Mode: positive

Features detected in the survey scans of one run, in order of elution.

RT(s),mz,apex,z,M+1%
892,444.346,3.9e1,-,-
892,149.955,3.6e1,-,-
892,485.476,3.6e1,-,-
892,241.887,3.5e1,-,-
892,580.571,9.1e1,-,-
892,500.408,5.3e1,-,-
892,475.405,3.9e1,-,-
892,554.442,3.9e1,-,-
892,587.510,3.6e1,-,-
893,502.430,9.3e1,1,49
893,527.430,4.8e1,-,-
893,485.383,4.4e1,-,-
893,447.368,3.9e1,-,-
894,533.474,6.8e1,-,-
894,477.413,6.5e1,-,-
894,616.572,5.6e1,-,-
894,525.501,5.6e1,-,-
894,557.462,4.8e1,-,-
894,435.367,4.4e1,-,-
894,513.407,3.6e1,-,-
894,659.490,4.2e1,-,-
894,420.351,4.2e1,-,-
894,569.564,3.4e1,-,-
895,450.401,8.8e1,-,-
895,608.599,7.8e1,-,-
895,558.487,7.4e1,-,-
895,531.454,6.5e1,-,-
895,638.603,4.6e1,-,-
895,581.567,4.6e1,-,-
895,457.442,4.5e1,-,-
895,568.464,4.2e1,-,-
895,616.446,4.0e1,-,-
895,592.570,1.0e2,-,-
895,556.452,9.2e1,-,-
895,636.609,6.0e1,-,-
896,556.458,9.9e1,-,-
896,529.434,5.8e1,-,-
896,434.365,5.1e1,-,-
896,607.588,4.5e1,-,-
896,186.980,1.1e2,1,14
896,658.493,7.8e1,-,-
896,526.519,6.6e1,-,-
896,491.441,6.5e1,-,-
896,573.481,6.4e1,-,-
896,451.405,5.8e1,-,-
896,471.465,4.7e1,-,-
896,397.337,3.9e1,-,-
896,149.027,3.7e1,-,-
897,572.468,1.2e2,-,-
897,521.475,9.4e1,-,-
897,574.518,8.7e1,-,-
897,547.489,6.2e1,-,-
897,579.553,6.1e1,-,-
897,144.987,5.9e1,-,-
897,561.507,5.9e1,-,-
897,475.397,5.0e1,-,-
897,589.531,4.8e1,-,-
897,398.374,3.7e1,-,-
897,481.453,1.1e2,-,-
897,592.560,9.9e1,-,-
897,582.585,5.9e1,-,-
897,174.966,4.0e1,-,-
897,409.346,3.5e1,-,-
898,438.398,1.3e2,-,-
898,488.413,8.1e1,-,-
898,442.438,7.9e1,-,-
898,428.417,6.6e1,-,-
898,454.361,6.3e1,-,-
898,598.513,6.1e1,-,-
898,423.356,5.8e1,-,-
898,401.285,4.8e1,-,-
898,414.399,3.9e1,-,-
898,472.380,3.6e1,-,-
898,490.430,1.5e2,-,-
898,440.348,6.9e1,-,-
898,503.439,5.9e1,-,-
898,553.533,5.8e1,-,-
898,435.367,4.6e1,-,-
898,617.562,4.3e1,-,-
898,446.368,4.2e1,-,-
898,703.513,3.8e1,-,-
898,313.904,3.5e1,-,-
899,567.554,6.1e1,-,-
899,366.315,5.7e1,-,-
899,591.551,5.5e1,-,-
899,650.638,4.8e1,-,-
899,494.804,4.6e1,-,-
899,286.907,4.1e1,-,-
899,555.561,3.5e1,-,-
899,576.533,1.2e2,-,-
899,467.433,1.0e2,-,-
899,484.479,1.0e2,-,-
899,540.435,7.9e1,-,-
899,527.425,5.6e1,-,-
899,746.537,5.3e1,-,-
899,380.329,5.1e1,-,-
899,447.361,4.5e1,-,-
899,394.342,4.1e1,-,-
900,440.353,8.6e1,-,-
900,491.434,8.1e1,-,-
900,477.421,7.1e1,-,-
900,445.324,7.0e1,-,-
900,600.532,6.8e1,-,-
900,434.366,5.9e1,-,-
900,486.404,5.8e1,-,-
900,662.627,5.3e1,-,-
900,603.551,4.8e1,-,-
900,461.381,3.8e1,-,-
900,571.463,7.2e1,-,-
900,621.593,6.6e1,-,-
901,572.474,1.4e2,-,-
901,565.537,6.2e1,-,-
901,526.426,1.2e2,-,-
901,580.561,9.8e1,-,-
901,469.452,9.0e1,-,-
901,622.616,8.2e1,-,-
901,636.617,7.0e1,-,-
901,441.420,6.7e1,-,-
901,612.531,5.6e1,-,-
901,513.420,5.1e1,-,-
901,354.304,4.7e1,-,-
901,650.649,4.5e1,-,-
901,499.392,4.2e1,-,-
901,429.313,3.8e1,-,-
901,804.597,3.6e1,-,-
902,436.384,8.2e1,-,-
902,589.537,5.4e1,-,-
902,451.400,5.4e1,-,-
902,449.379,4.7e1,-,-
902,609.606,4.1e1,-,-
902,527.522,4.1e1,-,-
902,368.306,3.6e1,-,-
902,668.587,3.4e1,-,-
902,443.427,3.4e1,-,-
902,284.911,9.3e1,-,-
902,624.621,7.5e1,-,-
902,647.604,4.8e1,-,-
902,672.515,4.8e1,-,-
902,659.502,4.0e1,-,-
903,562.521,1.3e2,-,-
903,396.331,7.8e1,-,-
903,335.278,6.2e1,-,-
903,554.453,6.1e1,-,-
903,635.611,4.4e1,-,-
903,502.435,1.1e2,-,-
903,620.601,9.9e1,-,-
903,514.434,7.4e1,-,-
903,423.349,7.2e1,-,-
903,421.344,6.4e1,-,-
903,746.555,5.8e1,-,-
903,449.387,5.1e1,-,-
903,412.383,4.8e1,-,-
903,672.632,3.6e1,-,-
903,635.242,3.5e1,-,-
904,422.369,8.1e1,-,-
904,406.341,3.5e1,-,-
904,397.341,3.4e1,-,-
904,592.565,1.3e2,-,-
904,512.411,8.4e1,-,-
904,1241.515,8.0e1,1,84
904,702.526,7.8e1,-,-
904,601.536,4.6e1,-,-
905,464.417,1.5e2,-,-
905,624.268,8.5e1,-,-
905,656.593,4.6e1,-,-
905,494.800,4.4e1,-,-
905,241.886,4.4e1,-,-
905,149.952,3.8e1,-,-
905,654.249,3.5e1,-,-
905,141.986,1.5e2,-,-
905,600.496,1.1e2,-,-
905,677.181,1.0e2,-,-
905,1241.496,9.8e1,1,68
905,568.573,7.7e1,-,-
905,607.588,6.4e1,-,-
905,142.993,6.2e1,-,-
905,366.314,6.1e1,-,-
905,637.259,5.8e1,-,-
905,619.577,5.1e1,-,-
906,528.427,1.6e2,-,-
906,450.401,1.1e2,-,-
906,526.523,1.1e2,-,-
906,643.235,9.0e1,-,-
906,554.554,8.5e1,1,55
906,575.523,7.8e1,-,-
906,581.567,7.1e1,-,-
906,579.557,7.0e1,-,-
906,678.204,6.8e1,-,-
906,439.396,6.7e1,-,-
906,601.525,6.0e1,-,-
906,653.250,5.9e1,1,63
906,669.246,5.5e1,1,51
906,446.362,5.3e1,-,-
906,501.409,5.0e1,-,-
906,666.670,4.7e1,-,-
906,183.966,3.9e1,-,-
906,486.502,3.8e1,-,-
906,407.339,3.8e1,-,-
906,707.479,3.4e1,-,-
906,598.493,8.4e1,-,-
906,593.573,7.0e1,-,-
906,394.343,5.2e1,-,-
906,433.346,4.6e1,-,-
906,541.434,4.1e1,-,-
906,627.540,3.8e1,-,-
906,644.247,3.8e1,-,-
906,712.632,3.5e1,-,-
907,608.596,1.0e2,-,-
907,615.503,7.0e1,-,-
907,679.190,6.2e1,-,-
907,573.506,5.8e1,-,-
907,437.384,5.8e1,-,-
907,414.398,4.1e1,-,-
907,438.396,1.3e2,-,-
907,632.595,9.4e1,-,-
907,553.539,7.2e1,-,-
907,554.444,7.1e1,-,-
907,512.402,6.7e1,-,-
907,335.274,6.6e1,-,-
907,664.651,6.1e1,-,-
907,411.357,5.9e1,-,-
907,617.572,5.0e1,-,-
907,703.524,4.8e1,-,-
907,513.411,4.5e1,-,-
907,224.992,3.6e1,-,-
907,747.552,3.5e1,-,-
908,576.540,1.5e2,-,-
908,622.603,1.0e2,-,-
908,636.631,8.5e1,-,-
908,142.995,6.3e1,-,-
908,662.643,6.0e1,-,-
908,602.545,1.1e2,-,-
908,628.532,8.8e1,-,-
908,529.433,8.3e1,-,-
908,646.613,7.8e1,-,-
908,596.596,7.7e1,-,-
908,571.462,7.2e1,-,-
908,645.602,4.6e1,-,-
908,185.989,3.7e1,-,-
908,270.281,3.6e1,-,-
908,553.428,3.6e1,-,-
909,658.502,8.7e1,-,-
909,543.455,8.0e1,-,-
909,241.889,4.8e1,-,-
909,651.639,4.1e1,-,-
909,174.965,3.9e1,-,-
909,526.428,1.1e2,-,-
909,563.526,9.5e1,-,-
909,540.434,6.8e1,-,-
909,716.537,5.7e1,-,-
909,678.668,4.7e1,-,-
909,486.394,4.7e1,-,-
909,409.354,4.3e1,-,-
909,638.653,4.2e1,-,-
909,804.581,4.1e1,-,-
910,511.499,9.9e1,-,-
910,440.418,9.9e1,-,-
910,549.507,9.9e1,-,-
910,380.330,6.6e1,-,-
910,487.381,6.3e1,-,-
910,585.492,5.7e1,-,-
910,790.568,4.8e1,1,53
910,640.565,4.7e1,-,-
910,535.237,4.4e1,-,-
910,458.462,4.3e1,-,-
910,703.533,4.2e1,-,-
910,647.620,3.6e1,-,-
910,620.596,1.0e2,-,-
910,547.488,9.9e1,-,-
910,451.394,7.2e1,-,-
910,619.587,6.7e1,-,-
910,513.500,6.2e1,-,-
910,631.587,5.8e1,-,-
910,461.383,5.5e1,-,-
910,611.625,4.1e1,-,-
910,377.318,3.5e1,-,-
911,464.417,1.5e2,-,-
911,410.351,1.0e2,-,-
911,584.478,9.8e1,-,-
911,141.963,9.6e1,-,-
911,401.289,7.1e1,-,-
911,474.395,6.9e1,-,-
911,397.267,6.1e1,1,34
911,459.356,6.0e1,-,-
911,286.905,4.6e1,-,-
911,514.523,3.9e1,-,-
911,484.379,1.4e2,-,-
911,381.200,4.5e1,-,-
911,172.986,3.9e1,-,-
912,223.990,1.3e2,-,-
912,644.593,7.7e1,-,-
912,498.387,7.6e1,-,-
912,746.544,6.8e1,-,-
912,664.662,5.2e1,-,-
912,441.344,5.1e1,-,-
912,420.357,4.7e1,-,-
912,692.690,3.4e1,-,-
912,542.445,1.4e2,-,-
912,481.449,1.3e2,-,-
912,533.481,1.2e2,-,-
912,531.454,1.0e2,-,-
912,442.433,9.0e1,-,-
912,648.621,9.0e1,-,-
912,145.959,8.3e1,-,-
912,423.354,7.4e1,-,-
912,111.280,6.2e1,-,-
912,494.802,5.4e1,-,-
912,302.897,4.8e1,-,-
912,357.256,4.7e1,-,-
912,686.510,4.5e1,-,-
912,710.629,3.5e1,-,-
912,406.338,3.4e1,-,-
912,575.406,3.4e1,-,-
913,483.464,1.3e2,-,-
913,586.511,1.1e2,-,-
913,462.399,1.0e2,-,-
913,453.409,8.8e1,-,-
913,455.432,8.7e1,-,-
913,624.618,8.2e1,-,-
913,605.569,8.0e1,-,-
913,437.372,7.9e1,-,-
913,451.399,7.7e1,-,-
913,474.406,7.4e1,-,-
913,485.486,7.0e1,-,-
913,241.885,4.4e1,-,-
913,688.645,4.4e1,-,-
913,472.472,4.1e1,-,-
913,282.219,3.7e1,-,-
913,117.963,3.5e1,-,-
913,100.964,3.5e1,-,-
913,186.983,1.5e2,-,-
913,113.018,1.3e2,-,-
913,450.401,1.1e2,-,-
913,467.434,1.1e2,-,-
913,573.486,9.8e1,-,-
913,245.882,7.3e1,-,-
913,101.510,5.9e1,-,-
913,443.331,5.9e1,-,-
913,684.604,5.6e1,-,-
913,676.653,5.5e1,-,-
913,101.012,5.4e1,-,-
913,149.026,5.0e1,-,-
913,690.663,4.7e1,-,-
913,256.914,4.2e1,-,-
913,444.345,4.1e1,-,-
914,476.416,1.5e2,-,-
914,540.538,1.3e2,-,-
914,440.354,1.3e2,-,-
914,610.603,1.0e2,-,-
914,115.968,7.9e1,-,-
914,568.464,6.5e1,-,-
914,637.624,5.3e1,-,-
914,113.968,4.8e1,-,-
914,420.352,4.6e1,-,-
914,627.562,4.6e1,-,-
914,291.253,4.5e1,-,-
914,138.982,3.6e1,-,-
914,568.569,9.4e1,-,-
914,545.474,9.3e1,-,-
914,100.014,9.1e1,-,-
914,422.370,8.7e1,-,-
914,383.217,6.8e1,-,-
914,460.379,6.3e1,-,-
914,669.275,6.2e1,-,-
914,453.782,4.1e1,-,-
914,432.349,3.6e1,-,-
914,114.017,3.5e1,-,-
915,542.451,1.4e2,-,-
915,539.523,8.9e1,-,-
915,527.530,6.3e1,-,-
915,473.360,6.1e1,-,-
915,434.366,6.0e1,-,-
915,412.389,5.8e1,-,-
915,286.908,5.4e1,-,-
915,670.606,4.6e1,-,-
915,111.327,4.5e1,-,-
915,774.537,3.5e1,-,-
915,498.394,9.4e1,-,-
915,572.421,8.6e1,-,-
915,672.511,7.8e1,-,-
915,335.277,6.8e1,-,-
915,156.994,5.5e1,-,-
915,500.512,4.6e1,-,-
915,678.673,4.5e1,-,-
915,489.325,4.4e1,-,-
916,563.517,9.9e1,-,-
916,630.585,9.5e1,-,-
916,593.567,9.2e1,-,-
916,553.540,8.5e1,-,-
916,626.550,7.2e1,-,-
916,463.389,7.2e1,-,-
916,501.409,6.4e1,-,-
916,610.512,5.3e1,-,-
916,635.605,5.3e1,-,-
916,641.561,3.7e1,-,-
916,438.391,1.6e2,-,-
916,243.885,1.2e2,-,-
916,630.576,1.1e2,-,-
916,514.426,7.5e1,-,-
916,658.612,6.7e1,-,-
